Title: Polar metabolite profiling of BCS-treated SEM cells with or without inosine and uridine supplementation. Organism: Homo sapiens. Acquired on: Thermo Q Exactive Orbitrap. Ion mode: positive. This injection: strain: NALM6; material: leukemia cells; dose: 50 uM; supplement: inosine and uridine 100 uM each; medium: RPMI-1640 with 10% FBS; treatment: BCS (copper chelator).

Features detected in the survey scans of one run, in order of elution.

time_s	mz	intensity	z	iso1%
6	144.138	8.1e4	-	-
7	287.090	8.4e4	-	-
7	465.376	7.4e4	-	-
7	125.096	7.2e4	-	-
8	267.195	7.6e4	-	-
8	323.015	6.8e4	-	-
9	152.070	7.4e4	-	-
10	404.121	1.1e5	-	-
12	163.133	1.2e5	-	-
13	384.310	8.5e4	-	-
13	297.289	6.4e4	-	-
14	181.170	3.0e5	-	-
14	223.217	1.3e5	-	-
14	261.121	8.9e4	-	-
14	234.091	7.6e4	-	-
14	114.055	7.4e4	-	-
14	251.000	7.2e4	-	-
14	265.003	6.0e4	-	-
15	173.136	7.4e4	-	-
15	128.034	7.4e4	-	-
15	353.935	6.5e4	-	-
16	167.154	2.1e5	-	-
16	195.186	1.9e5	-	-
16	153.139	9.0e4	-	-
16	336.311	8.1e4	-	-
16	75.608	5.5e4	-	-
17	648.517	8.5e4	-	-
17	123.040	8.1e4	-	-
17	161.132	7.2e4	-	-
19	148.060	9.9e4	-	-
19	275.257	9.0e4	-	-
19	112.076	7.1e4	-	-
19	237.232	7.1e4	-	-
19	255.111	6.1e4	-	-
20	255.100	1.5e5	-	-
20	268.086	9.4e4	-	-
20	469.328	8.8e4	-	-
20	141.091	7.3e4	-	-
20	137.071	6.1e4	-	-
21	290.240	9.0e4	-	-
21	211.096	6.4e4	-	-
21	132.065	6.4e4	-	-
22	156.081	2.7e5	-	-
22	330.336	2.6e5	-	-
22	272.098	1.4e5	-	-
22	195.138	6.2e4	-	-
22	240.142	5.3e4	-	-
23	274.273	1.0e6	-	-
23	358.367	5.7e5	-	-
23	184.112	1.1e5	-	-
23	367.132	7.9e4	-	-
23	144.927	6.2e4	-	-
25	752.404	1.2e5	-	-
25	247.246	6.1e4	-	-
25	100.076	6.0e4	-	-
25	648.506	5.9e4	-	-
25	283.190	5.8e4	-	-
25	306.300	5.5e4	-	-
26	145.076	2.7e5	-	-
26	244.154	9.4e4	-	-
26	138.055	8.5e4	-	-
27	275.277	1.8e5	-	-
28	246.242	4.1e5	-	-
28	218.211	2.7e5	-	-
28	154.050	7.9e4	-	-
28	163.050	5.8e4	-	-
29	85.076	3.7e5	-	-
29	331.339	7.1e4	-	-
29	434.310	6.6e4	-	-
29	114.066	5.9e4	-	-
29	258.170	5.5e4	-	-
31	71.085	6.0e4	-	-
31	179.107	5.2e4	-	-
32	359.371	1.4e5	-	-
32	576.534	6.4e4	-	-
32	232.093	6.2e4	-	-
32	182.117	5.7e4	-	-
32	151.112	5.6e4	-	-
32	386.326	5.1e4	-	-
33	403.232	6.2e4	-	-
33	312.253	5.9e4	-	-
34	377.325	4.9e4	-	-
35	263.081	2.2e5	-	-
35	117.102	7.3e4	-	-
35	415.211	4.9e4	-	-
37	619.525	7.6e4	-	-
37	253.216	6.7e4	-	-
37	71.085	6.5e4	-	-
38	537.536	6.0e4	-	-
38	322.910	5.2e4	-	-
39	85.076	3.5e5	-	-
39	119.081	8.7e4	-	-
39	243.206	7.0e4	-	-
39	299.257	6.5e4	-	-
39	437.373	6.3e4	-	-
39	442.037	6.3e4	-	-
39	213.168	6.1e4	-	-
39	257.222	5.2e4	-	-
39	319.284	5.2e4	-	-
40	199.189	5.5e4	-	-
